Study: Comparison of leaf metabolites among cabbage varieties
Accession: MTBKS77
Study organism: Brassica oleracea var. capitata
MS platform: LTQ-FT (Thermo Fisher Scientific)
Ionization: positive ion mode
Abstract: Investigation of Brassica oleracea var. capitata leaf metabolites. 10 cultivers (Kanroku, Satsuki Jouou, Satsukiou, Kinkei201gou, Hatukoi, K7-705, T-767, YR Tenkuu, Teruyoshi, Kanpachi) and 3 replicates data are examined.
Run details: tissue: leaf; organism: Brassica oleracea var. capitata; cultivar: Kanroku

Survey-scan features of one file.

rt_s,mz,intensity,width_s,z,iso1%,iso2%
9,312.998,3.0e4,9,-,-,-
9,835.413,9.6e3,6,-,-,-
11,609.238,4.8e4,7,-,-,-
11,810.339,3.6e4,7,-,-,-
11,379.039,1.4e4,7,-,-,-
11,811.460,9.8e3,12,-,-,-
11,235.185,6.0e3,9,-,-,-
13,611.300,8.3e3,25,-,-,-
20,1217.520,7.6e3,28,-,-,-
23,811.903,2.6e4,11,-,-,-
23,1080.890,2.0e4,11,-,-,-
23,818.397,1.7e4,11,-,-,-
23,811.941,9.4e3,33,-,-,-
23,535.271,9.3e3,12,-,-,-
23,1122.548,6.9e3,6,2,93,-
23,1116.558,5.2e3,26,-,-,-
23,609.327,4.8e3,14,-,-,-
25,1081.558,7.9e3,15,-,-,-
25,308.977,6.7e3,12,-,-,-
26,1102.560,5.0e3,11,-,-,-
29,609.230,1.8e4,9,-,-,-
29,379.038,1.6e4,23,-,-,-
29,811.340,1.6e4,8,-,-,-
29,269.948,1.4e4,14,-,-,-
29,1361.716,5.8e3,11,-,-,-
29,310.996,5.1e3,28,-,-,-
31,1124.652,1.8e4,12,-,-,-
31,310.006,6.9e3,19,-,-,-
31,378.042,6.5e3,8,-,-,-
31,309.008,5.6e3,14,-,-,-
32,1119.694,4.9e3,11,-,-,-
34,1081.224,8.1e3,22,-,-,-
39,1141.663,5.0e3,29,-,-,-
46,810.340,4.1e4,6,2,87,-
46,811.441,2.5e4,8,-,-,-
46,810.957,2.5e4,8,-,-,-
46,307.989,1.9e4,8,-,-,-
46,309.986,1.6e4,8,-,-,-
46,1362.771,1.3e4,33,-,-,-
46,811.459,1.1e4,8,-,-,-
46,610.240,1.1e4,10,-,-,-
46,609.220,9.7e3,16,-,-,-
46,810.476,8.9e3,21,2,85,-
46,1218.521,6.8e3,11,-,-,-
46,613.276,5.9e3,14,-,-,-
46,822.413,5.4e3,11,-,-,-
46,818.438,5.1e3,26,-,-,-
46,1114.523,5.1e3,12,2,109,-
48,819.417,3.0e4,6,-,-,-
48,311.992,2.8e4,14,-,-,-
48,641.271,2.5e4,8,-,-,-
48,811.903,2.1e4,8,2,55,-
48,1104.708,1.9e4,8,-,-,-
48,818.898,1.5e4,6,-,-,-
48,534.937,1.4e4,11,-,-,-
48,1102.620,1.4e4,21,-,-,-
48,829.892,1.1e4,6,-,-,-
48,1116.057,1.1e4,16,-,-,-
48,378.040,9.6e3,16,-,-,-
48,1080.220,8.4e3,31,-,-,-
48,834.393,7.2e3,12,-,-,-
48,810.301,6.2e3,6,-,-,-
49,818.368,1.3e4,14,-,-,-
49,570.827,1.0e4,29,-,-,-
49,310.974,7.2e3,10,-,-,-
49,1102.771,7.0e3,25,-,-,-
54,307.989,1.0e4,7,-,-,-
54,311.005,6.4e3,17,-,-,-
54,609.229,6.3e3,7,-,-,-
57,818.399,1.6e4,14,-,-,-
57,1081.223,1.0e4,16,-,-,-
63,1114.555,4.3e4,6,-,-,-
63,1104.708,2.8e4,6,-,-,-
63,1495.773,2.3e4,16,-,-,-
63,376.028,1.8e4,6,-,-,-
63,313.992,1.7e4,6,-,-,-
63,309.010,1.7e4,14,-,-,-
63,265.949,1.6e4,6,-,-,-
63,1080.556,1.5e4,7,-,-,-
63,811.877,1.4e4,6,-,-,-
63,308.997,1.4e4,8,-,-,-
63,310.995,1.4e4,6,-,-,-
63,829.391,1.4e4,6,2,79,-
63,611.277,1.1e4,10,-,-,-
63,378.025,1.0e4,6,-,-,-
63,265.956,9.5e3,10,-,-,-
63,611.263,9.4e3,14,-,-,-
63,1217.456,8.0e3,6,-,-,-
63,236.179,7.6e3,6,-,-,-
63,1280.555,7.1e3,8,-,-,-
63,610.230,6.5e3,11,-,-,-
63,1218.474,5.7e3,31,-,-,-
65,810.340,4.7e4,7,2,86,-
65,810.455,3.6e4,7,2,82,-
65,380.033,3.4e4,18,-,-,-
65,834.410,2.9e4,7,2,66,-
65,308.006,2.6e4,11,-,-,-
65,307.989,2.1e4,8,-,-,-
65,269.948,1.8e4,7,-,-,-
65,1120.732,1.5e4,7,-,-,-
